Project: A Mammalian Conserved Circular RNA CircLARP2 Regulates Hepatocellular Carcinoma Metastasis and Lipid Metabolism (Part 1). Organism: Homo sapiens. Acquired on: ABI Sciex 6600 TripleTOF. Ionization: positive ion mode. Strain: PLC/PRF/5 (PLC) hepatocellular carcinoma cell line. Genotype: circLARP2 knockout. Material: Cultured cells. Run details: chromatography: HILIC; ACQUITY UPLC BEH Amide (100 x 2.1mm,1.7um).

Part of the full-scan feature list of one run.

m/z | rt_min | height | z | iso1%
496.337 | 2.52 | 1.3e4 | 1 | 30
155.153 | 2.52 | 6.5e3 | - | -
549.484 | 2.52 | 3.5e3 | 1 | 43
690.504 | 2.52 | 3.0e3 | 1 | 46
374.361 | 2.54 | 3.8e3 | - | -
405.085 | 2.54 | 3.3e3 | 1 | 21
218.210 | 2.54 | 2.1e3 | - | -
389.112 | 2.55 | 9.9e3 | 1 | 21
218.091 | 2.55 | 3.0e3 | - | -
380.162 | 2.56 | 4.4e3 | 1 | 22
529.353 | 2.57 | 4.0e3 | 1 | 43
307.110 | 2.57 | 2.8e3 | 1 | 27
346.328 | 2.57 | 2.8e3 | - | -
374.062 | 2.57 | 2.6e3 | - | -
373.060 | 2.59 | 1.5e4 | 1 | 17
174.184 | 2.59 | 9.8e3 | - | -
114.036 | 2.59 | 3.8e3 | - | -
198.051 | 2.59 | 2.9e3 | - | -
134.060 | 2.59 | 2.3e3 | - | -
379.068 | 2.60 | 5.0e3 | 1 | 19
678.466 | 2.60 | 4.0e3 | 1 | 39
332.313 | 2.60 | 2.6e3 | - | -
676.450 | 2.61 | 8.3e3 | 1 | 37
698.432 | 2.61 | 3.5e3 | 1 | 39
318.300 | 2.62 | 1.9e4 | 1 | 20
470.158 | 2.62 | 3.7e3 | 1 | 22
362.324 | 2.62 | 3.6e3 | - | -
274.137 | 2.62 | 3.4e3 | - | -
518.318 | 2.64 | 5.6e3 | 1 | 27
688.392 | 2.64 | 3.9e3 | 1 | 37
672.417 | 2.65 | 1.3e4 | 1 | 36
494.320 | 2.65 | 4.6e3 | 1 | 31
648.418 | 2.65 | 2.6e3 | 1 | 41
245.075 | 2.65 | 2.6e3 | 1 | 18
304.283 | 2.65 | 2.0e3 | - | -
113.034 | 2.66 | 1.6e4 | - | -
267.058 | 2.66 | 3.3e3 | - | -
347.162 | 2.66 | 2.6e3 | - | -
516.302 | 2.66 | 2.5e3 | 1 | 28
445.287 | 2.66 | 2.2e3 | 2 | 40
211.137 | 2.66 | 2.2e3 | - | -
289.039 | 2.66 | 2.1e3 | - | -
189.072 | 2.67 | 3.9e3 | - | -
257.112 | 2.67 | 2.6e3 | - | -
272.124 | 2.67 | 2.4e3 | - | -
170.089 | 2.69 | 1.3e4 | - | -
252.093 | 2.69 | 6.2e3 | 1 | 14
110.070 | 2.69 | 5.1e3 | - | -
344.141 | 2.69 | 4.6e3 | 1 | 24
258.094 | 2.70 | 8.6e3 | 1 | 9
290.269 | 2.70 | 3.6e3 | - | -
622.404 | 2.70 | 2.2e3 | 1 | 38
596.330 | 2.71 | 2.8e3 | - | -
572.329 | 2.72 | 5.3e3 | 1 | 40
550.345 | 2.73 | 1.1e4 | 1 | 33
186.075 | 2.73 | 2.9e3 | - | -
467.300 | 2.73 | 2.7e3 | 2 | 40
588.301 | 2.73 | 2.4e3 | - | -
152.021 | 2.74 | 2.9e3 | - | -
454.386 | 2.74 | 2.0e3 | - | -
102.127 | 2.75 | 8.4e3 | - | -
249.106 | 2.75 | 6.1e3 | - | -
290.083 | 2.75 | 4.5e3 | - | -
414.356 | 2.75 | 3.0e3 | - | -
489.309 | 2.75 | 2.6e3 | - | -
194.007 | 2.75 | 2.0e3 | - | -
524.330 | 2.77 | 4.8e3 | 1 | 34
723.537 | 2.77 | 2.8e3 | 1 | 57
725.551 | 2.78 | 1.6e4 | 1 | 35
428.368 | 2.78 | 1.2e4 | 1 | 33
204.084 | 2.78 | 9.7e3 | - | -
402.347 | 2.78 | 2.7e3 | - | -
138.055 | 2.78 | 2.2e3 | - | -
522.316 | 2.79 | 7.7e3 | 1 | 29
424.341 | 2.79 | 3.9e3 | - | -
554.284 | 2.79 | 2.3e3 | - | -
741.525 | 2.80 | 5.2e3 | - | -
381.162 | 2.80 | 5.2e3 | - | -
233.174 | 2.80 | 3.2e3 | - | -
371.311 | 2.80 | 2.7e3 | - | -
697.521 | 2.80 | 2.7e3 | 1 | 52
312.106 | 2.81 | 7.1e3 | - | -
343.295 | 2.81 | 6.7e3 | - | -
412.338 | 2.82 | 6.3e3 | - | -
113.717 | 2.82 | 5.1e3 | - | -
371.166 | 2.82 | 4.2e3 | - | -
413.343 | 2.82 | 3.3e3 | - | -
544.190 | 2.82 | 2.8e3 | - | -
280.090 | 2.83 | 2.8e3 | - | -
508.304 | 2.83 | 2.3e3 | - | -
386.328 | 2.84 | 1.4e4 | - | -
86.071 | 2.84 | 7.5e3 | - | -
397.148 | 2.84 | 6.5e3 | - | -
150.113 | 2.84 | 5.4e3 | - | -
298.094 | 2.84 | 4.6e3 | - | -
124.084 | 2.84 | 2.2e3 | - | -
130.061 | 2.86 | 5.0e3 | - | -
358.288 | 2.86 | 4.3e3 | - | -
502.121 | 2.86 | 2.9e3 | - | -
542.185 | 2.86 | 2.7e3 | - | -
